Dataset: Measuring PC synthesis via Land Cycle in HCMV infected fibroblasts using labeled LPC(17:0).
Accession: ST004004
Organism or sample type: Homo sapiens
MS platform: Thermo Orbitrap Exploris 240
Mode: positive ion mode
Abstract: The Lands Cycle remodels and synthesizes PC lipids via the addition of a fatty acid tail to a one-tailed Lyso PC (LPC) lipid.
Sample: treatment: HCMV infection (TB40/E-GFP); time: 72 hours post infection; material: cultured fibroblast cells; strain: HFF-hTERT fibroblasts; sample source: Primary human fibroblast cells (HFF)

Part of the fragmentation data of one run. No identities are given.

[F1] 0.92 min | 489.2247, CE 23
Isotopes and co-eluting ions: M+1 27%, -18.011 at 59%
mz & RA (%) \\
489.2243 & 100 \\
429.3707 & 7 \\
360.7345 & 7 \\
265.3316 & 8 \\
103.8802 & 7 \\

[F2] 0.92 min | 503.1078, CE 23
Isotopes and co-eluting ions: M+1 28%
mz & RA (%) \\
415.0373 & 89 \\
369.3339 & 27 \\
363.9897 & 29 \\
300.2932 & 25 \\
299.0617 & 100 \\
281.0508 & 44 \\
240.0296 & 25 \\
182.9990 & 24 \\
167.0553 & 42 \\
149.0449 & 45 \\
147.1167 & 21 \\
142.9793 & 29 \\
75.8949 & 23 \\

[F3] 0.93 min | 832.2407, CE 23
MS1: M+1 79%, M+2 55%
mz & RA (%) \\
815.8358 & 9 \\
636.7303 & 9 \\
577.1274 & 8 \\
429.0880 & 17 \\
415.0375 & 17 \\
370.1194 & 8 \\
355.0698 & 100 \\
327.6778 & 9 \\
299.0622 & 26 \\
281.0522 & 12 \\
239.0947 & 15 \\
203.0851 & 38 \\
140.9750 & 7 \\
109.9427 & 10 \\

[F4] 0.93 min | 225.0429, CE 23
mz & RA (%) \\
225.0430 & 100 \\
165.8354 & 28 \\
87.0213 & 27 \\
55.0498 & 28 \\

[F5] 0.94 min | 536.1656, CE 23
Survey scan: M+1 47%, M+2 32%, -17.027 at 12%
mz & RA (%) \\
462.9892 & 18 \\
372.0585 & 20 \\
299.0620 & 100 \\
281.0513 & 19 \\

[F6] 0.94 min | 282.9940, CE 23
mz & RA (%) \\
206.0245 & 100 \\
201.8256 & 95 \\
197.8251 & 95 \\
96.0993 & 76 \\

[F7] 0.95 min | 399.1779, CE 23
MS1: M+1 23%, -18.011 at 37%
mz & RA (%) \\
399.1779 & 100 \\
202.0657 & 6 \\
183.8167 & 3 \\
85.9594 & 3 \\
59.9001 & 3 \\

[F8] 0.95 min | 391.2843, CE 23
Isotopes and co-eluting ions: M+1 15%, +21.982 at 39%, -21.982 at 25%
mz & RA (%) \\
382.1086 & 100 \\
207.8758 & 98 \\
186.0595 & 92 \\
111.0685 & 95 \\
73.9972 & 98 \\
67.0245 & 100 \\

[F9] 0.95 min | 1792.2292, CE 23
mz & RA (%) \\
1011.6966 & 96 \\
876.3061 & 100 \\
743.2974 & 89 \\
674.5464 & 97 \\
654.0624 & 90 \\
550.4397 & 88 \\
311.2443 & 85 \\
305.5701 & 78 \\
217.3751 & 88 \\

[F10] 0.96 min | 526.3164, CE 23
mz & RA (%) \\
503.7044 & 90 \\
442.3442 & 100 \\
349.4322 & 80 \\
296.8559 & 92 \\
100.9645 & 83 \\
72.0075 & 95 \\

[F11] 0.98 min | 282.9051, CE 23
mz & RA (%) \\
223.2061 & 98 \\
178.7808 & 99 \\
172.0403 & 100 \\
153.9240 & 90 \\
52.9668 & 96 \\
52.0570 & 89 \\

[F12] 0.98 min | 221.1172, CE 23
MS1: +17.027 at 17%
mz & RA (%) \\
221.1172 & 100 \\
120.1324 & 6 \\
90.9765 & 19 \\
